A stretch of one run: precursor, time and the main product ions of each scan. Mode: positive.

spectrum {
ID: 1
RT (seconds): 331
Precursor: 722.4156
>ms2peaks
704.3804 100
576.3289 39
705.3545 38
414.3029 30
720.3559 29
577.3260 22
415.3458 12
706.3323 10
397.2654 4
396.2540 4
702.2008 4
578.2494 3
662.2891 3
703.3685 3
690.3121 3
689.9150 2
398.3452 2
378.2853 2
687.3030 2
631.2407 2
689.2589 2
663.2650 2
682.5533 2
702.9078 2
380.1737 2
674.9979 2
688.7408 2
680.0241 2
684.7546 2
681.5531 2
656.2108 2
580.9904 2
394.2562 2
678.1807 1
675.6721 1
234.0842 1
}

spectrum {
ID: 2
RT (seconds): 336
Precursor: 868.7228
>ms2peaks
868.7321 100
706.4183 42
707.4372 42
723.4100 33
722.4147 33
398.3587 33
399.3811 16
866.6180 14
724.3996 13
708.3860 13
850.4595 9
851.5027 5
855.7909 4
866.8715 3
}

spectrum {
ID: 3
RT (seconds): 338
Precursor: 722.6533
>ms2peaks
704.3544 100
705.3492 56
720.3995 31
560.3554 23
561.3004 19
398.3352 13
380.2850 12
706.3600 11
381.3273 9
399.3957 9
414.3427 5
577.3523 4
576.2708 4
704.8271 3
562.2396 3
703.2468 3
677.1608 3
576.4282 3
396.3261 2
380.4175 2
546.8286 2
253.1576 2
415.1957 2
602.3500 2
703.0510 2
382.4080 2
632.0700 2
379.2461 2
602.9005 1
633.3257 1
702.3986 1
470.1382 1
551.7462 1
702.1754 1
383.2228 1
465.2721 1
}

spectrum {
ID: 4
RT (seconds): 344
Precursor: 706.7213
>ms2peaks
560.3506 100
561.3237 76
398.3549 64
399.3706 28
562.3610 21
704.5498 7
380.2846 6
}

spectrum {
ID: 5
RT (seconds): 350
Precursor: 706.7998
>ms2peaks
560.3119 100
561.3096 96
398.2824 41
562.3476 24
399.3576 24
381.2436 7
380.1784 6
281.2092 5
398.7160 5
}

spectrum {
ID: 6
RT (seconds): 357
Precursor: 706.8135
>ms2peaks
560.3234 100
398.3489 65
561.3713 65
562.3488 23
399.3353 23
380.3301 8
381.3004 5
400.3586 4
}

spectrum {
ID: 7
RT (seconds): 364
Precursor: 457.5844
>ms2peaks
441.2455 100
439.2331 38
423.2397 36
379.2401 32
405.2313 16
421.2550 13
353.2090 11
440.2142 10
371.2216 9
438.1922 9
395.2536 6
299.1601 6
281.1569 6
403.2089 5
422.2798 5
283.1911 5
263.1567 5
361.2149 4
335.1309 4
317.2067 4
397.2823 4
411.2163 4
387.2839 3
255.1779 3
301.2131 3
291.0996 3
269.1464 3
377.2504 3
369.2652 3
307.2725 3
409.1970 3
351.2261 3
365.2385 3
245.1622 2
285.1635 2
265.1984 2
}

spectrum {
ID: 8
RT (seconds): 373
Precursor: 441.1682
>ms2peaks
423.2513 100
405.2466 33
424.2400 23
421.2310 18
353.2017 8
299.1179 7
406.2429 6
422.2578 6
387.2288 6
425.2138 5
283.1612 5
379.2423 5
377.2363 4
255.2138 4
301.2206 4
265.1763 4
329.1977 4
403.2164 4
395.2524 4
361.2570 4
325.1955 4
263.1683 3
393.2781 3
281.2016 3
309.1415 3
307.2062 3
369.1890 3
279.1252 3
336.1341 3
375.2571 3
335.1251 2
354.2151 2
394.2397 2
327.1973 2
313.1813 2
359.2424 2
}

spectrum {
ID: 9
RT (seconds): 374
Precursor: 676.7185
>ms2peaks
530.2686 100
658.1623 83
657.3393 65
647.2952 63
531.3663 50
641.1901 40
651.8149 38
645.2460 37
629.1730 37
659.2175 34
647.8829 34
640.0475 32
649.8273 32
658.8896 31
639.1837 30
631.0895 29
590.1730 29
563.2352 28
659.9552 27
646.4890 27
602.2407 26
660.3832 25
646.0635 25
577.1251 24
398.2783 22
646.2799 22
659.6661 21
649.1533 20
630.1375 20
572.1876 19
358.1296 19
631.8965 18
643.1682 17
574.1614 17
397.0220 17
388.2875 16
}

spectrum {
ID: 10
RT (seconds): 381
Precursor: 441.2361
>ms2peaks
423.2452 100
421.2327 62
405.2373 34
424.2245 31
422.2438 21
403.2085 14
393.2208 13
281.1626 10
353.1445 9
411.2142 9
406.2472 9
265.1567 7
404.2521 7
283.2108 7
396.3373 6
325.1391 5
425.2548 5
387.2237 5
377.3146 5
385.2568 5
395.2146 5
397.3030 5
317.1463 4
263.1492 4
309.1780 4
301.1277 4
335.1384 4
394.2766 4
359.2821 4
201.1321 4
321.1940 4
381.1967 4
241.0946 4
273.1949 4
379.2304 4
305.2154 4
}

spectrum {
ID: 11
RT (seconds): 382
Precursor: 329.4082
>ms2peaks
311.1540 100
123.1414 26
283.1811 24
187.0701 23
312.1495 21
241.1180 18
269.1161 18
111.1411 15
299.1729 13
205.0565 12
271.1354 11
301.1958 10
255.1840 9
189.0757 9
265.0584 8
201.0657 8
243.1279 8
199.0149 8
171.0763 7
161.1079 7
211.1225 6
219.1332 6
191.1277 6
221.0343 6
227.0838 6
177.0761 6
273.1754 5
159.1064 5
173.0351 5
293.1713 5
286.1635 5
213.1886 5
310.2614 5
282.1023 5
157.0559 4
197.1550 4
}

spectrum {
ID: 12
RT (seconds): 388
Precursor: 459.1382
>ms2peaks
441.2393 100
423.2633 47
442.2466 28
405.2549 20
353.2521 20
439.2192 19
424.2680 14
335.2286 12
371.2782 11
395.2777 10
421.2680 9
379.2704 9
406.2594 9
440.2200 8
397.2854 8
319.1687 7
361.2208 7
299.1531 6
354.2085 6
255.1392 5
283.1374 5
377.2323 5
293.1563 5
281.1858 5
396.2360 5
387.2154 5
239.1962 5
311.1870 4
411.3111 4
381.2327 4
331.1375 3
369.2967 3
327.1879 3
301.1109 3
285.1398 3
422.2688 3
}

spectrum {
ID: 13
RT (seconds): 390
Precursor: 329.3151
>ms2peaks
311.1728 100
313.1966 71
187.0741 46
312.1510 27
255.1066 22
241.0180 21
283.1811 21
293.0928 19
231.0637 18
299.1520 16
301.1379 14
321.0533 14
189.0733 14
216.9757 13
310.0692 13
286.0870 11
270.0879 11
205.0555 10
237.2038 10
199.0214 10
197.1259 10
195.1089 10
292.0808 9
259.1134 9
160.0220 8
159.0669 8
247.0528 8
163.0216 8
244.1693 7
284.1262 7
161.1159 7
236.2093 7
145.1104 7
200.0219 6
309.6806 6
}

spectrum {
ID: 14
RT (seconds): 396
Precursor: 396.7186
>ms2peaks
166.2030 100
164.1593 63
380.2894 42
157.1218 42
143.1621 40
327.2835 37
150.1365 36
145.0870 35
378.2650 32
381.3428 26
253.1763 26
382.3529 24
129.1059 24
159.0818 20
377.1519 20
147.1345 19
171.1157 18
211.1744 18
178.1424 16
325.1874 15
213.0086 15
379.1849 15
133.1711 14
117.1099 13
142.0704 12
183.1218 12
383.2771 11
377.3098 11
128.0241 11
354.3629 10
197.0984 10
255.1781 9
231.1722 9
354.1411 8
141.1015 8
270.1024 8
}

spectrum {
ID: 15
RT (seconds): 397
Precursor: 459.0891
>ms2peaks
439.2350 100
441.2354 75
423.2724 49
440.2540 43
421.2819 31
442.2140 25
405.2631 18
411.2740 13
424.2256 13
422.2144 12
403.2026 10
299.1398 9
427.2455 8
393.1933 8
281.1379 8
317.1547 7
351.1950 7
297.1380 7
379.2251 7
375.1273 6
399.1706 6
387.2391 6
323.1658 6
315.1941 6
316.1094 5
353.2874 5
361.2400 5
406.1756 5
300.1239 5
443.0429 5
413.2646 5
430.2212 5
339.0731 5
301.1360 5
283.1463 4
377.2130 4
}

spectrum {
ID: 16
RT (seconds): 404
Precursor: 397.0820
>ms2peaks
377.2396 100
380.2616 83
173.1343 74
342.2744 73
327.2745 71
379.1208 64
157.0751 60
383.2241 57
150.1156 54
382.3292 54
310.0776 51
378.1596 48
379.3081 45
145.1207 38
253.1161 36
166.1144 35
171.0850 34
211.0587 33
343.3152 32
350.9062 32
379.9627 31
365.1789 30
269.1614 29
360.4112 29
338.2569 29
242.9596 28
334.0399 27
355.9983 26
348.1696 26
282.2521 25
199.1196 24
359.1735 23
294.2198 21
183.0949 20
133.1240 20
335.9835 20
}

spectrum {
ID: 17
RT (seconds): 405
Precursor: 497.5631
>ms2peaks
481.2492 100
479.2148 94
439.1840 58
480.2689 58
478.2343 32
467.2169 23
433.2423 21
450.2306 17
461.1970 16
463.2634 13
185.0992 13
437.2209 11
434.1974 11
452.1544 11
451.2352 11
462.1748 10
334.1516 9
468.1016 9
422.1017 8
469.0927 8
440.1572 8
464.3504 8
477.5187 8
453.0295 8
441.1359 8
411.3874 7
398.0821 7
383.1694 7
369.1750 7
436.2685 7
380.1224 7
460.1092 7
466.2408 7
425.0235 6
465.1919 6
367.9391 6
}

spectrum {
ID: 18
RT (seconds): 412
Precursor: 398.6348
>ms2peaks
380.1406 100
379.1766 85
310.1678 65
381.2574 58
327.0655 36
350.9911 35
254.1382 34
363.1576 32
378.9549 31
226.0755 30
284.1437 28
255.2298 26
270.9978 25
227.0705 25
133.1048 24
337.9673 23
370.8665 23
370.3257 22
379.3877 22
380.2995 22
382.3087 22
269.2100 21
311.1039 21
362.2044 20
299.1738 20
372.1003 20
325.0630 19
159.1331 18
364.3344 18
392.2149 17
257.1038 17
364.8745 17
308.1487 16
353.1589 16
322.0863 15
211.0553 15
}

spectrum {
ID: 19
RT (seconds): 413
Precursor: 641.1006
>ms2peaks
623.3652 100
624.3627 69
621.3644 42
622.3923 24
606.3702 24
604.3580 16
588.3900 15
605.2889 12
603.3188 12
625.2520 6
605.5005 6
586.3223 6
607.3450 6
503.2814 6
587.2830 5
571.3215 5
570.3435 4
481.2389 3
603.8872 3
196.1255 3
589.1719 3
569.2026 2
589.4530 2
564.1716 2
585.3413 2
593.1100 2
464.3862 2
466.0418 2
580.9938 2
504.3039 2
568.2627 2
596.0322 2
523.3110 2
611.8928 2
483.2611 2
473.2006 2
}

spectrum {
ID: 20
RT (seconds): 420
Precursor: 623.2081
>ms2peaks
605.3860 100
606.3418 48
588.3565 31
570.3711 16
603.4351 13
589.3700 12
604.4652 8
587.4105 7
571.4421 7
552.3770 5
586.4086 4
568.3329 3
607.4110 2
585.3292 2
553.3461 1
567.3640 1
550.4240 1
}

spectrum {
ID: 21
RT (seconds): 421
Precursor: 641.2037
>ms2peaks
623.3570 100
621.3660 94
624.2846 60
622.3492 56
604.3329 45
368.2517 41
606.3688 39
605.3347 36
588.3250 24
603.3715 21
586.2883 18
369.3352 13
587.4235 10
333.2434 9
552.2820 9
624.6350 8
607.3011 8
571.3874 6
570.3461 6
605.0172 6
503.3727 5
568.3505 5
366.1184 5
480.1342 5
505.0222 5
570.8759 5
196.0771 4
589.3182 4
482.2049 4
609.2336 4
521.4044 4
582.0521 4
481.3032 4
536.2408 4
542.0228 4
461.3634 3
}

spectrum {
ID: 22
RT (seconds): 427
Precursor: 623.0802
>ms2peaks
603.3902 100
605.3668 80
604.3538 64
606.3289 28
586.3698 27
588.3578 20
585.4119 18
570.3601 13
587.3694 13
568.3188 11
569.3599 6
589.3306 6
567.3914 6
550.3271 5
348.2867 3
552.3677 2
603.9585 2
588.5011 2
571.3719 2
551.4297 2
607.3679 2
587.9976 2
621.2568 2
563.2112 1
312.2928 1
345.1779 1
330.1259 1
487.2616 1
279.1632 1
}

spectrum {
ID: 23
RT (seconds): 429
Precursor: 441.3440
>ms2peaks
423.2521 100
424.2406 31
405.2056 28
421.2396 26
422.2468 22
341.1577 9
406.2671 8
404.2550 8
313.1763 8
425.2515 8
393.1717 7
369.1760 7
403.2278 7
353.1630 6
387.2407 6
394.2905 6
395.2286 5
241.0689 5
383.2767 5
295.2398 4
335.1456 4
279.1846 4
283.1352 4
163.1435 4
267.2419 4
309.1047 4
296.1700 4
322.1980 4
317.1786 4
265.1376 4
263.1061 4
255.1678 4
339.1890 4
379.1858 3
165.1782 3
171.0971 3
}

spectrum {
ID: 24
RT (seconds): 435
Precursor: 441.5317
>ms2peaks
423.2491 100
425.2592 57
405.2558 39
424.2514 23
422.2389 21
407.2575 16
355.2238 12
406.2831 10
283.1737 7
301.1570 7
267.1470 6
387.2509 6
299.1000 6
389.2365 6
395.2776 6
379.2398 5
353.1268 5
337.2177 5
243.1570 4
404.2147 4
377.2333 4
285.1512 4
253.1770 4
321.1883 4
297.0815 3
145.1377 3
237.1841 3
411.2464 3
287.1746 3
412.3251 3
422.7880 3
265.1749 3
317.0799 3
227.1597 3
413.1862 3
233.1379 3
}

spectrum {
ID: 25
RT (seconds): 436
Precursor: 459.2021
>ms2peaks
439.2339 100
441.2504 90
423.2489 47
440.2246 43
421.2166 25
442.2624 24
405.2354 18
424.2699 17
317.1530 9
443.2692 8
281.2014 8
422.2373 8
301.1809 8
397.3026 8
377.1035 7
313.1574 6
369.1993 6
425.2525 6
357.1610 6
255.0844 6
283.1073 6
335.1882 5
327.1872 5
403.3189 5
319.1920 5
387.1688 5
393.2455 5
406.1623 5
413.3765 5
379.2409 5
412.2111 5
429.2844 5
297.1296 4
394.2670 4
371.1116 4
353.2152 4
}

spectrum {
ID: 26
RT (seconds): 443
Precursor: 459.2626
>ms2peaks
441.2507 100
423.2545 70
439.2618 37
442.2635 25
353.2240 23
440.2621 20
424.2034 14
405.2445 13
421.2303 13
283.1840 12
265.1979 11
301.1446 10
379.2356 9
411.1905 8
397.3106 7
317.1531 7
403.2504 7
255.1373 6
443.3175 6
395.2027 6
422.1771 6
393.1914 6
371.2268 6
406.2151 6
380.2898 6
241.1746 6
319.1599 5
299.1329 5
335.2458 5
369.2510 5
413.2089 4
354.2465 4
311.1675 4
281.1312 4
387.2195 4
361.1745 4
}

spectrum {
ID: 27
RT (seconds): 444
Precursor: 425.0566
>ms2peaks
407.2437 100
405.2781 94
389.2310 28
283.1679 23
406.1873 21
387.2276 21
379.2386 15
381.3270 15
377.2461 15
408.2865 14
267.1725 13
395.2034 13
337.1635 12
281.1879 11
311.1415 11
309.2324 10
255.1240 9
397.2750 9
313.1677 9
279.1614 8
363.2682 8
335.2216 8
365.2632 8
285.1584 7
301.1688 7
388.2083 7
241.1447 7
159.1528 6
239.1807 6
353.1232 6
355.2443 6
390.2627 6
297.1962 6
215.1728 6
295.1894 6
351.2377 6
}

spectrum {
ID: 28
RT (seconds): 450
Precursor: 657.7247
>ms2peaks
639.4319 100
640.3841 67
622.3907 25
604.3683 17
641.3638 12
605.4072 8
623.3561 8
586.4569 7
621.3773 6
603.4492 3
587.4122 3
640.9810 3
627.2643 2
638.3853 2
641.8353 1
568.3086 1
642.4338 1
}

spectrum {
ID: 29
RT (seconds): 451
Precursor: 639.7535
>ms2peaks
621.3929 100
604.3712 95
622.3285 72
586.3658 59
605.3832 43
603.4022 24
568.3929 24
587.3567 22
623.3252 17
569.3925 14
606.3066 10
620.3327 8
623.4938 7
623.0428 5
366.3487 5
570.4298 4
585.4131 4
375.1830 4
602.3720 3
598.0208 3
550.3540 3
551.3129 3
588.3905 2
348.1051 2
367.2361 2
611.9905 2
459.1784 2
534.8659 2
588.1948 2
513.1685 2
549.3018 2
391.0681 2
383.1866 2
214.9906 1
521.1599 1
617.9944 1
}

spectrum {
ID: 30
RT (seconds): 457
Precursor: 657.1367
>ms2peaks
637.4329 100
639.4027 78
620.3607 68
638.3997 55
640.3788 42
621.3781 30
622.4255 21
619.3920 21
604.3981 17
602.3926 16
586.4354 8
603.4064 7
623.3917 5
641.3801 5
605.3719 4
587.4175 4
640.9089 3
601.3571 3
619.5709 3
637.9012 2
568.3636 2
584.2501 2
584.5072 2
629.2847 2
605.6097 2
639.8310 1
624.0168 1
}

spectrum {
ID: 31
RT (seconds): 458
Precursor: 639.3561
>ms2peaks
620.3873 100
621.3848 69
604.3414 58
622.3704 50
586.4021 41
603.3617 33
602.3706 28
619.3845 23
568.3865 17
587.3993 15
605.2950 15
585.3948 12
623.2287 9
584.3942 9
569.4368 8
601.4237 6
606.3257 5
588.2936 5
401.1772 4
498.3211 3
366.2106 3
609.3967 3
327.0978 3
329.2217 3
377.2203 2
279.1364 2
621.8159 2
636.5222 2
520.2003 2
584.1494 2
297.0911 2
575.1549 2
387.3658 2
339.1160 2
567.3175 2
633.7710 2
}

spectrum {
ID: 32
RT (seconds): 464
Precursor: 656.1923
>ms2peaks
637.4170 100
620.3984 56
638.4080 46
639.4011 37
621.4152 32
602.3836 22
619.4257 19
604.3942 18
603.4166 12
622.3597 11
640.4005 9
586.4042 6
585.3856 3
636.3792 3
622.4996 2
638.9036 2
601.4470 1
584.3913 1
525.3002 1
364.2416 1
}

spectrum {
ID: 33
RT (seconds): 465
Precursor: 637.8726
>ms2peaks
619.3819 100
620.4132 83
621.3295 76
602.3489 54
364.2845 49
604.3585 44
603.3950 38
584.3921 22
601.3589 21
622.3215 16
586.3229 12
365.2987 11
585.3863 10
346.2980 8
618.4230 5
329.2578 4
583.3768 4
600.4078 4
567.4241 4
328.2629 4
566.3827 3
568.3232 3
311.1744 3
393.3303 3
595.4318 3
348.3293 2
410.2449 2
548.3000 2
243.1302 2
601.9169 2
565.4774 2
590.2844 2
606.4166 2
293.2516 2
636.2968 2
509.1488 2
}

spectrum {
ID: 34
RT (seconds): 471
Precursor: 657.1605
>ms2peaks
639.4263 100
640.3853 58
622.3998 28
604.3787 28
620.4067 25
637.4434 24
621.4490 19
638.4828 17
605.4107 15
641.3316 10
623.4445 10
603.2960 6
586.4214 6
587.4365 6
602.3958 5
638.2371 4
619.3684 4
640.9391 2
603.4661 2
601.4467 2
568.3590 1
507.2455 1
385.1035 1
}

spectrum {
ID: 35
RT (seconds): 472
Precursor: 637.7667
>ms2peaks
619.3831 100
620.3519 98
621.3450 55
602.3794 47
618.3466 43
364.2748 38
603.3434 37
604.3860 36
586.3601 35
363.2542 30
362.2405 28
601.3772 25
568.3724 20
584.3698 15
346.2322 14
365.2814 10
600.3323 9
585.3564 9
622.2632 9
583.3625 8
503.2917 6
347.2740 6
622.4634 5
329.2831 5
566.3956 5
565.3238 4
310.1774 4
607.2124 4
366.2237 4
464.2088 3
311.2809 3
203.1509 3
387.1781 3
256.1599 3
348.2642 3
331.2125 3
}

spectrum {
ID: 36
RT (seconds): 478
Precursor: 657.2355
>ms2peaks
637.4456 100
638.3602 64
620.3926 55
639.4152 45
621.3991 26
640.3878 25
602.4020 17
619.4184 17
622.3920 16
603.3793 9
604.4799 9
623.4282 5
641.3257 4
638.8278 4
584.4142 3
605.4044 3
601.4386 2
639.9244 2
629.3459 2
620.8992 2
586.4656 2
585.3259 2
642.5743 2
628.1198 1
640.8937 1
587.6104 1
387.2736 1
519.1478 1
611.1821 1
}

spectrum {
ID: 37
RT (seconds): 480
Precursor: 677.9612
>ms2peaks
647.3751 100
648.3810 44
659.2761 31
658.2002 31
649.3322 27
676.4173 27
660.2704 24
646.3331 19
661.2515 17
404.2387 11
388.2307 11
387.2195 10
640.2499 8
421.2860 8
536.2764 7
658.5771 7
619.1591 7
641.2747 7
405.3160 6
633.0480 5
406.1757 5
662.3049 5
630.1532 5
386.2699 5
643.2032 5
389.2477 5
617.2678 4
631.3940 4
650.4056 4
617.9373 4
659.9551 4
575.2437 4
595.1517 4
641.0929 3
644.3779 3
558.1877 3
}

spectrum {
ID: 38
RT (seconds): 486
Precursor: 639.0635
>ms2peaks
621.3775 100
604.3668 53
622.3560 45
619.4313 40
620.3777 35
364.2757 31
602.3676 22
603.3962 21
584.3541 16
605.3192 15
601.3795 14
586.3450 13
346.1979 10
365.2546 9
585.3806 5
311.2422 5
568.3790 4
623.3408 4
593.3619 3
583.4020 3
574.3530 3
623.0880 3
587.3644 3
566.4108 3
329.1594 2
520.1757 2
283.3026 2
637.2696 2
631.0607 2
349.2282 2
565.3241 2
252.2096 2
463.3307 2
562.0018 2
539.0477 1
347.1306 1
}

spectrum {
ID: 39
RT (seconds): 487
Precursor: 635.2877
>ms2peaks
617.3404 100
618.3239 83
362.2475 78
600.2971 42
619.3231 38
616.3045 37
601.3376 26
364.2352 23
346.2633 21
615.2986 20
363.2538 16
599.3136 10
583.3843 9
633.3445 9
605.3561 9
329.2271 7
598.3461 7
589.2592 7
423.3557 6
327.1797 6
558.2263 6
582.2522 6
311.2218 6
604.1837 5
361.1509 5
617.9293 5
565.2593 5
535.2020 5
246.0712 5
389.2413 5
557.2595 5
581.3071 5
390.2715 4
545.1804 4
569.2422 4
606.3832 4
}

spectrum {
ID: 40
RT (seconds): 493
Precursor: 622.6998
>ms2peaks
604.3693 100
605.3266 52
586.4052 21
606.3264 12
587.4128 11
588.3898 5
603.4598 4
568.4449 3
569.3500 2
570.3099 2
585.3188 2
567.3981 1
}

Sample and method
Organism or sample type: Fungi
Mass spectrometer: amaZon X
Preparation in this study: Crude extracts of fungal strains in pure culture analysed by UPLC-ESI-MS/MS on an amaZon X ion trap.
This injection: material: crude extract of pure fungal culture; setting: root endosphere isolate; method: UPLC-ESI-MS/MS, amaZon X
Study: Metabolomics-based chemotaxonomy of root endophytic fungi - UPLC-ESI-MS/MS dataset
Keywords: Endophytes, Fungi
